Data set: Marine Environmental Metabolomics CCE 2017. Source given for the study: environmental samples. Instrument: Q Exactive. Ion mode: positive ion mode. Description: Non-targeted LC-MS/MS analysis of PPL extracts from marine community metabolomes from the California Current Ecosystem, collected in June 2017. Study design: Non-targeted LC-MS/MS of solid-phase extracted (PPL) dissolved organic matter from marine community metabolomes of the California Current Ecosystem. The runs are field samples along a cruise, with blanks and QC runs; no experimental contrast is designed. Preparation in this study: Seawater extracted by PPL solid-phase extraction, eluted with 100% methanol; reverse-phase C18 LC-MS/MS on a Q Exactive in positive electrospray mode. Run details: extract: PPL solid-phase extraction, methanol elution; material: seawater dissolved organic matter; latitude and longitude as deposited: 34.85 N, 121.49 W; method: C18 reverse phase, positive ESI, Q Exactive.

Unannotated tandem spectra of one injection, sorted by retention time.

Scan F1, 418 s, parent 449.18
95.0856/9
105.0698/8
119.0856/12
121.1011/8
123.0802/8
131.0854/8
133.1010/8
135.0802/11
157.1007/11
159.1166/8
161.0960/10
171.1169/9
177.0909/9
187.1115/8
241.1221/9
311.1265/8
343.1531/9
367.1897/8
371.1854/9
387.1782/9
389.1599/9
403.1730/8
413.1963/11
417.1518/10
431.1618/9
431.2066/12
447.3444/10
449.1767/100

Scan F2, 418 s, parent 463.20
95.0493/12
97.0646/9
105.0700/12
107.0856/11
109.0650/10
109.1012/9
119.0857/10
121.1013/11
123.0805/9
133.1013/11
135.0807/12
145.1014/11
157.1020/11
159.1174/11
161.0963/14
171.1171/10
175.1120/9
187.0751/9
203.1068/9
211.1117/10
215.1069/9
243.1379/9
417.1895/11
427.2128/11
431.1667/13
445.1871/15
447.3471/10
463.2022/100

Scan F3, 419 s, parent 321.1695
93.0700/18
107.0857/19
119.0856/28
121.1015/17
145.1014/27
157.1012/23
159.0807/18
159.1171/19
171.1171/18
173.0967/24
173.1330/21
187.1125/26
197.1326/18
201.0911/19
201.1278/21
215.1072/26
215.1426/26
229.1589/18
243.1380/32
257.1537/40
261.1128/18
261.1491/31
275.1280/19
275.1641/34
285.1487/28
303.1225/18
303.1584/61
321.1688/100

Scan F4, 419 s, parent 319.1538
119.0857/10
121.0650/11
131.0860/11
135.0808/14
147.0807/14
157.1015/14
159.1173/11
171.1169/17
173.0965/12
185.1321/13
199.1120/28
203.1069/10
209.1329/10
213.1275/33
227.1433/18
231.1384/11
241.1223/47
245.1538/11
255.1382/52
257.1538/11
259.0969/17
259.1329/33
273.1487/28
283.1327/22
283.1685/11
301.1431/88
301.1794/21
319.1532/100

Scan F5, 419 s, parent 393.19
107.0854/23
119.0857/23
157.1015/22
171.1169/20
173.0963/26
185.1333/20
199.1119/30
213.1269/21
227.1071/22
241.1225/21
255.1379/23
269.1193/21
269.1527/28
283.1325/22
287.1335/25
287.1645/24
297.1488/29
301.1431/20
311.1644/29
315.1591/38
329.1750/42
343.1555/21
347.1840/20
357.1695/32
361.1267/26
361.1631/23
375.1821/49
393.1920/100

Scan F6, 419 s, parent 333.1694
119.0858/17
121.1014/13
131.0857/14
145.1013/18
157.1015/22
159.1172/15
169.1016/16
171.1170/30
173.0965/15
185.0965/14
185.1331/13
187.1121/18
199.1122/13
213.1275/15
217.0864/20
223.1488/13
227.1069/18
227.1434/20
241.1217/14
241.1584/16
255.1383/18
269.1534/33
273.1484/17
287.1642/47
297.1481/31
315.1589/49
315.1973/16
333.1691/100

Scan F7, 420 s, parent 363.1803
107.0855/14
119.0858/13
121.1019/13
157.1016/15
161.0966/13
171.1171/20
173.0959/13
187.1122/13
197.1328/16
201.0911/13
215.1070/15
225.1276/14
229.1229/16
239.1434/15
243.1377/18
257.1176/13
257.1534/20
267.1381/13
271.1334/15
271.1683/15
281.1537/18
285.1487/25
299.1641/38
303.1584/16
317.1752/33
327.1595/26
345.1702/43
363.1802/100

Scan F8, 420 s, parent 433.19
81.0702/8
95.0857/8
107.0858/7
119.0858/8
121.0648/7
123.0805/7
131.0854/8
133.1013/7
145.1016/7
147.1169/7
149.0963/7
159.0807/7
159.1173/9
161.0963/7
199.1124/8
215.1072/8
267.1379/8
281.1543/9
309.1482/8
313.1411/7
355.1548/12
369.1699/9
369.2079/7
387.1813/9
401.1623/8
415.1674/13
415.2134/9
433.1895/100

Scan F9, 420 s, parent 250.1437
94.0652/2
97.0649/17
132.0807/1
134.0965/7
148.1122/3
154.0865/1
161.0840/1
162.0915/8
162.1279/7
163.0988/1
172.1122/4
176.1068/2
190.1228/35
191.1306/6
218.1180/1
232.1328/2
250.1439/100

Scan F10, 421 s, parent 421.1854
93.0701/8
105.0700/8
107.0856/8
109.0649/10
114.0914/23
119.0853/11
131.0858/8
143.0857/12
145.1337/22
157.1017/8
161.0960/9
171.1169/9
173.0964/10
195.1171/8
241.1236/10
255.1365/10
283.1334/9
297.1482/10
301.1439/9
311.1287/8
315.1583/9
325.1433/12
343.1541/12
357.1701/16
375.1808/11
389.1610/15
403.1726/22
421.1844/100

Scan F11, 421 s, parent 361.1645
83.0494/7
93.0702/9
95.0856/7
119.0855/8
157.1015/8
161.0961/8
169.1014/7
171.1169/8
173.0962/8
187.1120/7
199.1119/7
209.1333/10
211.1119/7
213.1283/9
227.1436/7
237.1277/8
241.1235/9
255.1384/12
269.1539/10
283.1327/9
297.1484/14
301.1433/12
315.1591/20
325.1436/11
325.1799/8
343.1545/21
343.1912/12
361.1636/100

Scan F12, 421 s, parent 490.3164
79.0544/1
81.0337/2
81.0701/3
82.0653/2
91.0543/2
93.0699/4
95.0492/1
95.0855/1
105.0701/1
107.0855/1
108.0810/1
109.0650/2
110.0965/80
135.0805/1
150.1278/2
151.0757/1
161.0960/1
332.2582/1
416.3165/9
444.3106/2
454.2957/2
462.3211/2
472.3061/39
490.3168/100

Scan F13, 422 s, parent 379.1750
107.0858/16
119.0857/15
135.0803/15
161.0964/15
171.1167/22
187.1124/15
199.1122/16
213.1282/22
227.1072/15
229.1225/19
241.1226/20
255.1384/24
259.1336/15
269.1537/18
273.1488/21
283.1330/18
287.1641/15
297.1487/16
301.1429/33
315.1586/30
319.1537/20
329.1382/17
333.1701/27
343.1539/19
347.1494/17
361.1643/41
361.2025/16
379.1745/100

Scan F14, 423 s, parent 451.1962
93.0700/94
95.0494/94
107.0857/87
109.0650/90
109.1012/77
119.0856/93
123.0806/75
133.1012/100
135.0807/88
145.1014/91
147.0804/77
147.1171/77
157.1014/97
159.0809/79
161.0964/90
187.1120/75
241.1227/80
253.1221/85
313.1432/87
327.1595/94
341.1389/95
359.1498/75
373.1662/96
387.1801/86
401.1598/88
419.1686/83
433.1859/95
447.3472/89

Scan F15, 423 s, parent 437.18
93.0698/10
95.0492/10
119.0859/13
121.1010/10
135.0802/12
145.1008/11
157.1011/15
161.0963/10
171.1171/11
187.1118/12
211.1126/12
229.1219/13
239.1070/11
253.1242/12
257.1169/10
299.1273/12
313.1425/11
327.1227/10
341.1389/11
341.1730/14
359.1465/16
373.1635/10
373.2026/11
377.1583/13
405.1472/15
419.1601/16
419.2101/10
437.1789/100

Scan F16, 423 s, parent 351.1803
93.0701/29
95.0492/56
101.0598/41
109.0650/28
119.0857/54
145.1015/28
147.0807/36
155.0706/44
157.1014/40
165.0912/100
171.1172/28
185.1329/28
199.1126/31
217.1236/29
227.1075/28
227.1439/41
231.1381/28
245.1535/33
255.1385/32
269.1532/30
273.1487/35
287.1640/55
291.1589/30
305.1745/41
315.1587/49
319.1548/28
333.1700/71
351.1806/95

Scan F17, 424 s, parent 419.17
83.0493/7
93.0700/7
95.0492/7
95.0855/6
107.0857/7
119.0855/8
135.0800/9
145.1016/7
159.0807/7
159.1169/8
161.0966/6
173.0967/7
189.0911/7
225.1271/7
253.1224/7
267.1382/7
281.1527/7
295.1331/7
295.1688/8
341.1383/8
341.1699/8
355.1913/10
359.1491/7
373.2023/7
383.1857/10
401.1574/7
401.1989/14
419.1678/100

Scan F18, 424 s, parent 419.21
81.0701/25
93.0700/25
95.0858/22
105.0698/22
109.0648/29
119.0858/33
121.1015/25
133.1013/22
135.0805/27
145.1013/25
147.0806/24
149.0965/24
161.0964/25
171.1169/24
173.0962/26
211.1117/23
227.1071/23
337.1791/33
341.1384/22
341.1754/29
355.1908/34
359.1499/24
373.2028/23
383.1858/24
387.1435/28
401.1500/37
401.2028/44
419.2112/100

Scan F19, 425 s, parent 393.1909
119.0856/17
135.0806/19
145.1016/17
157.1014/27
171.1174/21
173.0966/18
227.1071/20
227.1430/21
241.1225/19
255.1380/30
269.1175/18
269.1532/33
283.1329/18
283.1690/17
287.1279/19
287.1638/21
297.1483/26
301.1435/18
315.1233/19
315.1588/34
329.1745/30
343.1548/18
347.1863/23
357.1709/23
361.1240/18
361.1661/23
375.1813/40
393.1913/100

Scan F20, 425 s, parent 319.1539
107.0855/14
109.0649/14
119.0855/14
131.0857/14
133.1013/14
143.0856/13
145.1013/18
157.1013/18
159.1169/20
171.1167/21
185.1322/14
199.1122/17
213.1273/19
217.1217/12
227.1069/13
227.1427/21
231.1378/18
241.1221/14
241.1590/13
245.1535/15
255.1385/23
259.1329/19
273.1484/27
273.1847/16
283.1693/18
301.1429/37
301.1798/35
319.1532/100

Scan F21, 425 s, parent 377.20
105.0701/19
107.0853/18
133.1011/18
157.1013/21
211.1119/26
213.1278/19
225.1272/23
229.1231/29
239.1432/21
243.1383/25
253.1225/19
257.1167/19
257.1536/21
267.1375/21
271.1323/22
285.1486/25
299.1270/32
299.1635/30
313.1797/32
317.1390/18
317.1736/21
331.1542/29
331.1877/21
341.1753/29
345.1331/21
359.1487/41
359.1863/49
377.1959/100

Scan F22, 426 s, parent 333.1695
95.0857/13
107.0858/17
119.0856/15
121.1011/14
145.1013/17
157.1016/21
159.1170/15
171.1167/18
185.0966/13
185.1328/19
187.1124/13
199.1118/15
213.1285/17
217.0857/22
227.1069/14
227.1427/16
241.1240/16
241.1588/17
255.1015/13
255.1380/24
269.1537/27
273.1490/22
287.1642/32
297.1483/16
315.1220/17
315.1589/49
315.1953/17
333.1689/100

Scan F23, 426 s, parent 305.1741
107.0855/14
119.0857/17
145.1015/32
157.1012/24
159.1173/14
161.0962/17
171.1171/18
185.0968/15
185.1324/17
187.1116/15
199.1122/18
199.1483/17
201.1276/15
203.1064/16
213.1279/15
227.1081/16
227.1434/14
229.1216/16
231.1381/13
241.1592/17
245.1181/19
245.1541/20
259.1330/15
259.1697/25
269.1539/19
287.1277/17
287.1642/48
305.1740/100

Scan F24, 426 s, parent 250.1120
134.0462/4
165.0231/3
182.0497/100
194.0497/14
198.0399/2
250.1122/58

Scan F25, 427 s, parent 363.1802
119.0857/16
145.1013/16
159.0811/13
159.1170/14
171.1171/16
173.0968/13
185.1334/14
197.1325/16
199.1118/13
213.1274/13
215.1078/14
225.1277/15
229.1228/16
239.1434/13
243.1387/16
257.1178/16
257.1533/21
267.1381/14
271.1329/17
271.1692/18
281.1538/18
285.1486/25
299.1642/38
303.1593/17
317.1750/35
327.1588/27
345.1702/47
363.1804/100

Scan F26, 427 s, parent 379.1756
107.0856/18
109.0649/16
145.1011/17
157.1013/22
171.1174/20
173.0962/17
199.1120/21
213.1269/19
215.1070/16
227.1073/18
229.1223/16
241.1228/22
245.1528/16
255.1382/31
259.1335/20
269.1538/20
273.1487/22
283.1326/20
287.1283/20
301.1435/28
315.1586/28
319.1544/21
329.1382/18
333.1700/30
343.1546/28
347.1497/23
361.1652/40
379.1748/100

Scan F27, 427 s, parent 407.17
107.0856/11
133.1013/9
145.1015/11
157.1013/10
171.1165/10
183.1176/9
185.1319/9
199.1122/9
241.1226/10
255.1376/10
269.1190/10
269.1552/10
283.1329/14
297.1479/9
301.1436/10
311.1273/10
311.1637/9
315.1589/9
325.1801/10
329.1375/11
329.1753/12
343.1585/11
343.1904/13
347.1447/9
375.1407/14
389.1503/12
389.2012/17
407.1685/100

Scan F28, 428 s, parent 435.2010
81.0701/49
93.0700/43
95.0492/54
95.0857/47
105.0702/59
107.0858/53
109.0649/47
119.0860/57
123.0806/58
143.0860/51
145.1014/47
161.0962/46
161.1288/66
173.0963/42
189.0910/43
203.1068/46
237.1277/49
269.1174/50
269.1536/43
297.1474/49
311.1638/59
339.1594/53
357.1707/59
371.1862/76
399.1801/47
403.1368/49
403.1778/52
417.1925/100

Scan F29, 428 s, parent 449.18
81.0700/7
95.0492/12
107.0853/9
109.0648/8
119.0855/11
121.1010/9
133.1009/8
145.1011/7
159.1167/8
161.0961/7
171.1167/8
183.1168/9
185.0956/8
213.1272/8
215.1065/8
241.1216/9
279.1363/8
325.1420/8
371.1471/7
385.2005/11
399.1776/8
403.1732/8
413.1957/9
417.1479/13
431.1642/10
431.2079/10
447.3466/12
449.1763/100

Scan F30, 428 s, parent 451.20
81.0701/14
93.0699/15
95.0492/16
95.0856/17
107.0857/18
109.0649/16
119.0857/15
121.0651/16
121.1015/14
133.1012/15
135.0805/15
145.1012/15
149.0963/14
151.0755/16
157.1014/19
159.0807/14
159.1170/15
173.0962/16
211.1121/17
253.1226/16
281.1537/16
309.1478/14
313.1437/15
355.1547/15
373.1640/23
419.1693/17
447.3478/20
451.2061/100

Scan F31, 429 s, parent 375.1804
105.0700/10
107.0855/11
119.0855/13
121.1012/11
133.1009/11
145.1013/10
157.1014/12
185.0959/11
195.1168/11
197.1328/11
199.1120/10
209.1331/15
211.1128/12
213.1280/11
223.1128/10
227.1066/11
251.1433/9
255.1389/11
269.1537/15
283.1696/12
297.1476/12
311.1637/19
315.1588/10
329.1750/20
339.1591/11
357.1328/10
357.1697/25
375.1798/100

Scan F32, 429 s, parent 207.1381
85.0286/11
93.0700/16
95.0856/7
105.0700/15
107.0856/31
109.0649/19
109.1013/64
119.0857/23
121.0649/7
121.1013/20
123.0806/25
123.1169/15
133.1013/12
137.0599/10
137.0964/8
139.0754/11
147.0805/19
147.1170/53
149.0962/17
151.0755/76
161.0962/10
161.1326/26
165.0912/9
165.1275/65
171.1170/10
179.1432/28
189.1275/57
207.1381/100

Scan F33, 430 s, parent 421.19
105.0698/15
107.0856/14
109.0648/11
119.0859/15
123.0807/11
133.1013/15
145.1012/11
161.0968/13
171.1170/11
183.1172/11
197.1325/11
223.1120/11
227.1070/11
255.1381/11
269.1530/11
283.1326/12
297.1483/13
325.1438/13
339.1590/13
343.1548/24
357.1683/19
371.1504/11
375.1807/14
385.1648/12
389.1585/19
403.1693/23
403.2146/12
421.1900/100

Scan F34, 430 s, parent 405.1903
93.0699/10
95.0492/12
107.0855/11
119.0857/10
121.0647/9
131.0856/9
135.0804/10
145.1012/13
157.1014/14
159.0805/10
159.1170/11
197.1328/11
225.1277/11
267.1378/10
281.1536/10
285.1491/10
309.1485/10
313.1430/12
323.1641/11
327.1596/11
341.1744/14
355.1553/11
359.1851/12
369.1665/14
373.1254/10
373.1657/11
387.1806/29
405.1905/100

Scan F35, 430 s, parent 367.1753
107.0856/41
119.0857/45
135.0804/41
157.1012/35
159.1169/47
161.0961/39
171.1169/40
173.0966/49
187.1120/48
201.0917/44
201.1279/44
215.1072/44
217.1228/35
229.1228/68
243.1387/62
257.1175/41
257.1546/41
271.1327/44
275.1281/34
289.1437/69
303.1584/44
307.1539/41
317.1388/47
331.1543/51
335.1492/49
349.1653/65
349.2025/35
367.1747/100

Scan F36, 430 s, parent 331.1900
107.0857/9
119.0856/9
135.0803/6
145.1009/6
157.1016/14
159.0805/6
159.1175/7
171.1171/9
177.0909/6
183.1169/8
185.1322/6
189.0918/7
197.1322/8
211.1139/6
225.1277/8
229.1224/6
239.1430/6
239.1794/6
243.1378/7
267.1389/9
267.1724/9
271.1696/6
285.1486/11
285.1846/17
295.1687/9
313.1436/11
313.1794/62
331.1897/100

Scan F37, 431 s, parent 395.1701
107.0855/17
119.0858/15
133.1010/15
157.1017/18
159.1167/18
171.1170/19
173.0962/16
187.1117/17
215.1060/15
229.1224/19
257.1169/20
257.1541/15
271.1327/28
275.1279/14
285.1124/19
285.1484/17
289.1437/15
299.1276/17
299.1639/19
303.1221/15
317.1380/25
331.1541/20
349.1645/15
359.1472/14
363.1432/17
377.1528/21
377.2024/15
395.1680/100

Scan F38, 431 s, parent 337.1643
119.0857/24
133.1012/21
145.1014/23
157.1013/20
159.1173/22
161.0963/20
171.1167/24
173.0960/24
173.1327/20
185.1329/26
199.1120/22
203.1069/22
213.1270/28
217.0856/21
217.1227/28
231.1028/21
231.1380/31
235.1322/21
245.1171/26
245.1542/33
259.1329/38
273.1488/39
277.1440/24
291.1595/41
301.1429/28
319.1539/52
319.1909/23
337.1630/100

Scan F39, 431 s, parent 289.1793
83.0493/6
85.0650/13
135.0807/10
145.1011/6
147.0806/6
149.0963/6
159.1173/8
161.0962/6
163.1118/10
171.1169/11
173.0963/10
175.0755/11
185.1325/13
187.1118/16
189.1275/15
201.1273/10
203.1433/7
205.1225/16
211.1487/6
213.1276/25
219.1383/16
229.1584/21
231.1383/84
243.1742/8
247.1685/10
253.1584/8
271.1692/38
289.1788/100

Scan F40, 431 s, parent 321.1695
107.0856/25
119.0857/24
131.0856/21
133.1013/24
145.1013/23
157.1013/23
159.0808/21
159.1170/25
161.0965/19
171.1166/23
173.0963/25
173.1328/29
175.1119/18
187.1121/23
199.1122/21
201.1279/24
215.1072/23
215.1434/29
229.1225/23
243.1378/30
257.1538/42
261.1488/31
275.1645/36
285.1482/28
303.1222/20
303.1588/65
303.1967/23
321.1689/100

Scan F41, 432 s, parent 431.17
83.0494/50
93.0701/50
95.0492/48
95.0857/47
105.0701/58
107.0856/78
109.0651/80
114.0915/53
119.0858/66
121.1013/73
133.1017/60
145.1017/55
145.1339/49
147.0807/48
151.0751/44
157.1019/49
159.1166/49
173.0962/46
175.0761/47
187.1116/45
201.0924/43
211.1125/47
215.1062/46
237.1274/49
353.1761/49
367.1901/53
399.1438/56
413.1963/100

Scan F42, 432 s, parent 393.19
107.0858/28
109.0651/23
119.0857/25
135.0804/20
157.1013/32
171.1177/26
173.0961/23
185.1328/21
199.1115/21
213.1277/25
227.1072/28
241.1239/27
255.1390/23
269.1534/33
297.1479/25
311.1629/24
315.1586/43
329.1748/33
331.2248/20
333.1705/22
343.1544/25
347.1538/24
347.1846/28
357.1697/30
361.1255/30
361.1617/25
375.1821/54
393.1906/100

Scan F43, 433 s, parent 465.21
81.0701/70
93.0701/83
95.0855/81
105.0699/68
107.0857/60
109.0650/100
119.0858/80
121.0648/75
123.0805/59
131.0857/70
133.1010/59
135.0807/76
145.1011/59
149.0965/62
151.0758/62
157.1015/79
159.0805/69
173.0962/74
217.1227/62
241.1231/64
267.1385/66
285.1479/59
313.1419/61
369.1700/69
387.1812/67
401.1947/77
429.1933/65
447.3452/70

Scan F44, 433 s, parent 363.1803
107.0857/18
119.0855/15
145.1016/17
157.1015/21
159.1170/15
161.0965/14
171.1171/16
173.0967/16
183.1174/17
187.1118/15
197.1332/15
211.1131/14
213.1283/14
215.1071/16
229.1223/13
239.1434/15
243.1389/15
257.1165/14
257.1541/20
271.1696/22
285.1487/28
299.1641/34
303.1600/19
317.1753/29
327.1588/22
331.1534/14
345.1703/43
363.1807/100

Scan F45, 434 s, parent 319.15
119.0858/11
145.1015/16
157.1015/16
159.1172/13
171.1167/17
185.0965/9
185.1328/12
187.1127/12
195.1172/9
199.1124/13
213.1276/17
217.1227/10
227.1076/9
227.1437/13
231.1384/12
241.1232/17
245.1537/11
255.1382/14
255.1750/10
259.1331/19
259.1696/9
273.1488/23
273.1845/14
283.1330/10
283.1688/14
301.1431/25
301.1798/19
319.1529/100

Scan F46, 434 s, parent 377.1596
79.0545/12
81.0701/49
85.0650/12
97.0649/12
107.0493/26
109.0650/28
119.0493/18
137.0599/73
155.0707/27
157.1015/11
159.0806/11
203.0704/40
205.0862/33
229.1227/12
243.1012/12
267.0833/15
287.1280/13
299.1275/15
313.1432/15
313.1801/14
329.1389/20
331.1544/46
341.1384/18
341.1755/12
347.1496/21
359.1490/80
359.1872/16
377.1581/100

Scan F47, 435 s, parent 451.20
93.0702/14
95.0494/17
107.0857/16
109.0650/20
119.0860/15
121.1014/20
123.0806/16
133.1015/13
135.0808/15
151.0758/13
161.0967/15
171.1172/17
173.0963/15
175.1121/15
199.1125/15
203.1072/16
227.1073/18
267.1377/14
295.1330/14
327.1599/17
341.1400/14
341.1763/16
355.1553/17
387.1800/14
419.1711/18
433.1844/15
447.3453/17
451.2046/100

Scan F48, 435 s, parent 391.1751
107.0852/8
119.0858/8
133.1014/8
145.1012/7
149.0235/94
149.0966/7
157.1018/7
167.0338/11
183.1159/8
211.1117/7
225.1285/8
253.1233/7
257.1539/8
267.1388/9
271.1329/8
285.1484/9
299.1641/7
313.1433/9
327.1589/11
331.1546/8
345.1688/9
345.2071/7
355.1588/8
355.1892/9
359.1512/10
373.1626/16
373.2082/8
391.1739/100

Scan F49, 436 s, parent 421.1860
93.0701/10
95.0493/11
105.0700/10
107.0856/11
109.0646/11
119.0856/13
123.0807/10
145.1013/12
147.0806/10
159.1169/12
161.0965/10
173.0964/10
203.1069/11
213.1283/10
227.1074/10
227.1439/10
241.1219/10
255.1371/11
283.1326/14
297.1477/11
315.1593/11
325.1436/11
329.1384/10
343.1545/16
389.1585/11
403.1726/14
403.2143/10
421.1841/100

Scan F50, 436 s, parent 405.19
95.0855/10
105.0700/11
107.0858/10
109.0650/10
119.0856/11
133.1014/10
145.1011/10
157.1012/12
159.0807/11
171.1170/10
185.0966/10
197.1323/12
211.1117/12
213.1279/11
225.1275/10
241.1224/10
267.1380/15
281.1538/12
295.1693/12
327.1591/17
341.1752/19
345.1710/13
359.1865/15
369.1678/14
373.1245/13
373.1670/12
387.1812/27
405.1899/100

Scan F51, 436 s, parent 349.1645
119.0859/13
157.1015/13
159.1164/13
171.1173/19
183.1166/13
187.1120/14
197.1328/11
199.1120/12
201.0909/11
203.1073/11
215.1074/15
225.1278/14
229.1227/18
243.1378/19
253.1234/12
257.1176/13
257.1533/20
271.1331/21
285.1488/25
285.1845/14
289.1440/12
303.1588/27
313.1426/17
313.1798/14
317.1384/13
331.1540/27
331.1906/24
349.1638/100
